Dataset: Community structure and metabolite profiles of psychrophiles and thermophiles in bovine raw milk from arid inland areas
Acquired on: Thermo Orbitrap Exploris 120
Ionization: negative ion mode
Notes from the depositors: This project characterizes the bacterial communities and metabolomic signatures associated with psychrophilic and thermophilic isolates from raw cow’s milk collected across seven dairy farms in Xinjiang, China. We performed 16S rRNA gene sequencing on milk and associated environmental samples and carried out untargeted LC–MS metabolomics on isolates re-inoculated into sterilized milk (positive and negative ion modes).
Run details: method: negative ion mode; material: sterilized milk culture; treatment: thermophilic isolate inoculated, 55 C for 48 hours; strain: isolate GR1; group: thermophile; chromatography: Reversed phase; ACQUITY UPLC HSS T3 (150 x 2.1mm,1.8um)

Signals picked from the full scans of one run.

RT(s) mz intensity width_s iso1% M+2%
408 738.509 2.3e5 17 - -
408 377.314 1.1e5 6 - -
408 728.640 9.9e4 3 - -
408 539.076 9.8e4 3 - -
408 611.116 1.9e5 26 - -
408 560.376 1.6e5 4 - -
408 740.525 1.5e5 13 - -
408 684.616 1.5e5 8 - -
408 619.366 1.4e5 1 - -
408 323.022 1.3e5 8 - -
408 814.562 1.2e5 6 - -
408 349.242 1.2e5 3 - -
408 449.135 1.1e5 3 - -
409 731.545 1.9e5 18 - -
409 483.329 1.8e5 4 - -
409 735.481 1.4e5 4 - -
409 729.544 1.4e5 3 - -
409 333.051 2.3e5 37 - -
409 748.588 1.9e5 19 - -
409 828.577 1.6e5 12 - -
409 734.609 1.4e5 12 - -
409 661.376 1.4e5 13 - -
409 699.983 1.4e5 4 - -
409 599.222 8.8e4 2 - -
409 629.520 1.8e5 2 - -
409 736.531 1.5e5 5 - -
409 787.552 1.4e5 4 - -
409 715.130 1.4e5 8 - -
409 112.986 1.3e5 3 - -
409 712.490 1.8e5 5 - -
409 225.187 1.8e5 2 - -
409 807.631 1.3e5 3 - -
410 501.360 1.5e5 2 - -
410 730.579 1.9e5 17 - -
410 810.615 1.9e5 16 - -
410 633.318 1.7e5 5 - -
410 569.262 1.6e5 1 - -
410 277.167 1.6e5 2 - -
410 532.432 1.1e5 5 - -
410 367.358 9.0e4 1 - -
411 975.729 1.7e5 5 - -
411 711.480 1.6e5 3 - -
411 339.140 1.6e5 2 - -
411 349.224 1.6e5 2 - -
411 674.516 1.6e5 5 - -
411 701.614 1.4e5 9 - -
411 874.667 1.4e5 13 - -
411 750.541 1.3e5 11 - -
411 313.276 1.2e5 1 - -
411 953.521 1.2e5 2 - -
411 213.096 1.2e5 1 - -
411 634.474 1.5e5 3 - -
411 533.229 1.4e5 14 - -
411 396.394 1.4e5 5 - -
411 686.478 1.3e5 3 - -
411 863.564 1.2e5 3 - -
411 337.218 1.6e5 1 - -
411 756.559 1.5e5 14 - -
411 729.544 1.3e5 7 - -
411 410.248 1.2e5 10 - -
411 439.106 1.2e5 4 - -
412 549.860 2.1e5 16 - -
412 726.505 1.4e5 4 - -
412 467.448 1.3e5 9 - -
412 799.583 1.1e5 3 - -
412 698.485 1.8e5 17 - -
412 459.280 1.8e5 19 - -
412 744.555 1.8e5 13 - -
412 593.875 1.7e5 10 - -
412 603.392 1.5e5 2 - -
412 710.470 1.2e5 4 - -
412 763.148 9.3e4 3 - -
412 757.576 1.5e5 8 - -
412 589.125 1.3e5 4 - -
412 795.597 1.2e5 3 - -
412 712.991 1.1e5 3 - -
413 842.593 2.0e5 14 - -
413 489.363 1.7e5 1 - -
413 827.162 1.6e5 7 - -
413 674.399 1.3e5 3 - -
413 539.077 1.3e5 3 - -
413 891.175 1.3e5 3 - -
413 770.579 1.3e5 8 - -
413 771.100 1.2e5 3 - -
413 911.701 1.0e5 2 - -
413 609.406 2.0e5 2 - -
413 377.233 1.2e5 11 - -
413 889.679 1.1e5 2 - -
413 116.934 2.0e5 8 - -
413 623.401 1.5e5 1 - -
413 125.929 1.3e5 1 - -
413 637.416 1.3e5 1 - -
413 472.867 1.2e5 4 - -
413 932.707 1.2e5 3 - -
413 614.395 1.9e5 12 - -
413 685.483 1.8e5 10 - -
413 848.653 1.1e5 3 - -
414 582.381 1.9e5 13 - -
414 487.402 1.8e5 13 - -
414 625.355 1.3e5 9 - -
414 411.219 1.3e5 2 - -
414 629.520 1.3e5 4 - -
414 834.524 1.1e5 6 - -
414 814.434 9.9e4 5 - -
414 788.548 2.2e5 23 - -
414 375.258 2.1e5 22 - -
414 783.594 1.8e5 8 - -
414 822.371 1.5e5 5 - -
414 632.172 1.4e5 2 - -
414 470.215 1.4e5 2 - -
414 284.268 1.2e5 4 - -
414 874.666 1.2e5 2 - -
414 683.508 1.2e5 2 - -
414 531.313 1.2e5 3 - -
415 740.484 1.2e5 3 - -
415 670.456 1.9e5 24 - -
415 597.158 1.1e5 5 - -
415 557.296 2.0e5 11 - -
415 688.358 2.0e5 1 - -
415 576.432 2.0e5 3 - -
415 735.982 1.6e5 2 - -
415 662.279 1.4e5 2 - -
415 698.388 1.2e5 4 - -
415 970.632 1.2e5 6 - -
415 944.571 8.4e4 2 - -
416 575.473 2.2e5 16 - -
416 371.224 1.9e5 2 - -
416 424.425 1.4e5 5 - -
416 952.518 2.3e5 22 - -
416 712.489 2.0e5 4 - -
416 325.218 1.5e5 3 - -
416 662.146 1.4e5 5 - -
416 814.561 1.1e5 4 - -
416 684.616 1.9e5 9 - -
416 748.524 1.8e5 19 - -
416 487.344 1.9e5 2 - -
416 700.171 1.6e5 19 163 -
416 770.526 1.5e5 5 - -
417 699.982 1.6e5 5 - -
417 862.555 1.5e5 14 - -
417 298.248 1.4e5 2 - -
417 377.314 1.1e5 5 - -
417 702.516 2.3e5 11 - -
417 313.276 1.9e5 7 - -
417 757.577 1.9e5 7 - -
417 799.582 1.8e5 2 - -
417 112.986 1.7e5 3 - -
417 515.339 1.7e5 2 - -
417 464.128 1.7e5 4 - -
417 871.670 1.6e5 3 - -
417 395.260 1.6e5 1 - -
417 721.504 1.6e5 14 - -
417 423.182 1.5e5 4 - -
417 771.392 1.3e5 4 - -
417 897.564 1.3e5 3 - -
417 811.624 1.2e5 4 - -
417 545.463 1.7e5 1 - -
417 887.565 1.7e5 15 - -
417 311.260 1.4e5 3 - -
417 733.505 1.4e5 5 - -
417 377.233 1.1e5 6 - -
417 272.971 1.0e5 2 - -
418 877.509 1.6e5 14 - -
418 917.197 1.6e5 2 - -
418 783.593 1.4e5 3 - -
418 701.614 1.3e5 5 - -
418 589.124 1.3e5 2 - -
418 930.611 2.2e5 35 - -
418 583.121 2.1e5 2 - -
418 953.521 1.9e5 6 - -
418 482.334 1.7e5 9 - -
418 632.171 1.6e5 3 - -
418 813.339 1.5e5 7 - -
418 861.646 1.4e5 6 - -
418 814.435 1.3e5 3 - -
418 575.111 9.9e4 2 - -
418 674.398 1.7e5 3 - -
418 579.144 1.6e5 16 - -
418 661.377 1.5e5 8 - -
418 745.641 2.0e5 32 - -
418 294.180 1.5e5 26 - -
418 585.299 1.5e5 3 - -
418 661.493 1.5e5 4 - -
418 465.432 1.3e5 4 - -
418 160.936 1.2e5 4 - -
419 720.492 2.0e5 28 - -
419 437.437 1.2e5 3 - -
419 658.475 1.1e5 1 - -
419 891.175 1.1e5 4 - -
419 562.226 1.9e5 36 - -
419 411.219 1.5e5 3 - -
419 682.513 1.4e5 3 - -
419 735.983 1.2e5 2 - -
419 763.149 1.1e5 5 - -
419 886.556 2.1e5 27 - -
419 716.601 1.7e5 20 - -
419 740.483 1.6e5 5 - -
419 854.594 1.4e5 4 - -
419 234.820 1.1e5 3 - -
420 293.159 2.3e5 2 - -
420 589.415 1.8e5 3 - -
420 467.215 1.8e5 7 - -
420 576.187 1.7e5 13 - -
420 613.506 1.7e5 36 - -
420 467.448 1.6e5 6 - -
420 520.179 1.6e5 10 - -
420 893.300 1.2e5 3 - -
420 409.220 1.0e5 3 - -
420 662.279 1.4e5 5 - -
420 735.483 1.8e5 8 74 -
420 871.669 1.6e5 6 - -
420 876.635 1.4e5 5 - -
420 808.628 1.3e5 2 - -
420 704.389 1.2e5 4 - -
420 980.762 2.2e5 32 - -
420 649.316 2.2e5 39 - -
420 368.281 2.0e5 2 - -
420 903.592 1.9e5 20 - -
420 649.091 1.8e5 13 - -
420 311.169 1.8e5 17 - -
420 509.171 1.8e5 20 - -
420 971.636 1.4e5 4 - -
420 773.408 1.2e5 6 - -
420 213.964 1.1e5 3 - -
421 770.524 2.0e5 20 - -
421 801.566 1.6e5 3 - -
421 786.558 1.6e5 2 - -
421 955.532 1.3e5 2 - -
421 961.748 1.2e5 2 - -
421 359.131 1.1e5 3 - -
421 132.901 1.9e5 6 - -
421 132.868 1.7e5 7 - -
421 669.086 1.4e5 4 - -
421 311.260 1.2e5 3 - -
421 910.123 1.2e5 3 - -
421 729.545 1.4e5 4 - -
421 693.452 1.4e5 2 - -
421 719.356 9.3e4 2 - -
422 827.162 1.6e5 9 - -
422 130.088 1.5e5 3 - -
422 731.545 1.4e5 2 - -
422 508.105 1.4e5 2 - -
422 407.187 1.3e5 2 - -
422 593.373 1.8e5 5 - -
422 699.635 1.3e5 3 - -
422 728.640 1.1e5 7 - -
422 569.389 2.1e5 1 - -
422 779.418 1.8e5 5 - -
422 662.144 1.7e5 3 - -
422 986.760 1.6e5 19 - -
422 911.698 1.0e5 3 - -
423 609.422 2.0e5 2 - -
423 562.307 1.9e5 18 - -
423 822.371 1.7e5 27 - -
423 137.892 1.5e5 1 - -
423 591.370 1.5e5 1 - -
423 733.504 1.3e5 3 - -
423 694.544 1.1e5 4 - -
423 785.577 2.0e5 2 - -
423 772.541 2.0e5 7 - -
423 735.984 1.6e5 2 - -
423 932.707 1.4e5 3 - -
423 396.393 1.4e5 12 - -
423 433.264 1.5e5 3 - -
423 931.615 1.2e5 2 - -
424 531.313 2.0e5 11 - -
424 520.178 1.4e5 5 - -
424 959.742 1.2e5 2 - -
424 814.434 1.2e5 3 - -
424 664.307 1.2e5 3 - -
424 587.259 1.2e5 4 - -
424 757.579 2.0e5 2 - -
424 971.634 1.7e5 4 - -
424 822.580 1.3e5 2 - -
424 783.593 1.3e5 3 - -
424 734.609 1.2e5 5 - -
424 508.351 1.2e5 4 - -
424 537.490 2.1e5 14 - -
424 609.360 2.0e5 5 - -
424 521.251 1.8e5 2 - -
424 799.560 1.7e5 2 - -
424 974.135 1.6e5 3 - -
424 712.489 1.6e5 4 - -
424 876.636 1.6e5 1 - -
424 801.569 1.5e5 5 - -
424 509.368 1.5e5 2 - -
424 697.254 1.4e5 3 - -
424 835.621 1.4e5 5 - -
424 284.268 1.4e5 7 - -
424 585.299 1.3e5 10 - -
424 563.306 1.2e5 2 - -
424 698.388 1.5e5 3 - -
424 633.490 1.3e5 3 - -
424 632.172 1.2e5 6 - -
424 104.528 1.1e5 3 - -
424 683.508 1.1e5 2 - -
424 953.521 1.0e5 5 - -
425 692.139 2.0e5 15 - -
425 704.388 2.0e5 2 - -
425 462.099 1.8e5 25 - -
425 621.274 1.6e5 15 - -
425 593.374 1.6e5 3 - -
425 791.285 1.6e5 3 - -
425 116.936 1.5e5 2 - -
425 625.356 1.4e5 3 - -
425 701.615 1.4e5 3 - -
425 588.512 1.2e5 4 - -
425 473.368 1.9e5 8 81 -
426 657.498 1.7e5 6 - -
426 437.437 1.5e5 3 - -
426 497.075 1.4e5 3 - -
426 368.977 1.3e5 10 - -
426 467.448 1.1e5 3 - -
426 877.509 1.8e5 10 - -
426 543.313 1.7e5 5 - -
426 628.463 1.7e5 3 - -
426 728.532 1.5e5 3 - -
426 137.892 1.8e5 6 - -
426 897.564 1.5e5 13 - -
426 465.432 1.4e5 8 - -
426 125.929 1.2e5 2 - -
426 115.921 1.1e5 6 - -
427 377.248 2.1e5 3 - -
427 771.392 1.7e5 7 - -
427 879.558 1.5e5 2 - -
427 810.614 1.5e5 8 - -
427 620.278 1.5e5 3 - -
427 745.393 1.4e5 3 - -
427 729.545 1.4e5 8 - -
427 327.113 1.3e5 3 - -
427 547.308 1.3e5 4 - -
427 859.627 1.2e5 2 - -
427 533.121 1.8e5 8 - -
427 872.704 1.6e5 6 - -
427 903.528 1.6e5 14 - -
427 733.363 1.5e5 3 - -
427 889.676 1.4e5 3 - -
427 862.554 1.2e5 2 - -
427 871.669 1.2e5 2 - -
427 505.395 1.2e5 2 - -
427 560.340 2.0e5 4 - -
427 906.545 1.6e5 33 - -
428 808.527 1.6e5 3 - -
428 902.206 1.6e5 10 - -
428 130.088 1.5e5 5 - -
428 579.145 1.5e5 3 - -
428 700.170 1.4e5 6 - -
428 957.533 1.3e5 6 - -
428 814.434 1.2e5 3 - -
428 959.743 1.2e5 2 - -
428 482.335 1.1e5 1 - -
428 478.269 1.6e5 4 - -
428 698.387 1.6e5 7 - -
428 768.431 1.5e5 4 - -
428 686.473 1.4e5 4 - -
428 225.062 1.8e5 132 - -
428 712.489 1.6e5 4 - -
428 589.489 1.6e5 8 - -
428 563.305 1.3e5 5 - -
429 469.334 1.9e5 3 - -
429 710.169 1.2e5 2 - -
429 539.343 1.2e5 1 - -
429 582.143 8.4e4 5 - -
429 529.182 1.6e5 19 - -
429 447.084 1.4e5 9 - -
429 640.284 1.1e5 1 - -
429 621.381 2.1e5 2 - -
429 511.097 1.6e5 16 - -
429 295.265 1.5e5 5 - -
429 759.524 1.4e5 1 - -
429 773.408 1.3e5 11 - -
429 117.933 1.2e5 5 - -
429 447.334 1.2e5 2 - -
429 160.936 1.2e5 11 - -
430 716.389 2.3e5 1 - -
430 272.971 2.1e5 17 - -
430 719.355 1.5e5 10 - -
430 642.479 1.4e5 2 - -
430 112.986 1.3e5 2 - -
430 714.310 1.2e5 3 - -
430 239.202 1.9e5 3 - -
430 976.738 1.6e5 8 - -
430 687.467 1.5e5 4 - -
430 561.421 1.4e5 2 - -
430 789.171 1.0e5 2 - -
430 633.351 1.8e5 2 - -
430 674.400 1.3e5 2 - -
430 446.225 1.2e5 3 - -
430 437.437 1.1e5 2 - -
430 116.936 1.8e5 7 - -
431 777.364 1.4e5 2 - -
431 580.341 1.0e5 2 - -
432 679.485 2.1e5 2 - -
432 373.260 2.0e5 2 - -
432 576.187 1.2e5 2 - -
432 644.460 1.2e5 2 - -
432 925.115 8.1e4 2 - -
432 327.291 1.5e5 5 - -
432 895.300 1.2e5 6 - -
432 343.886 1.2e5 5 - -
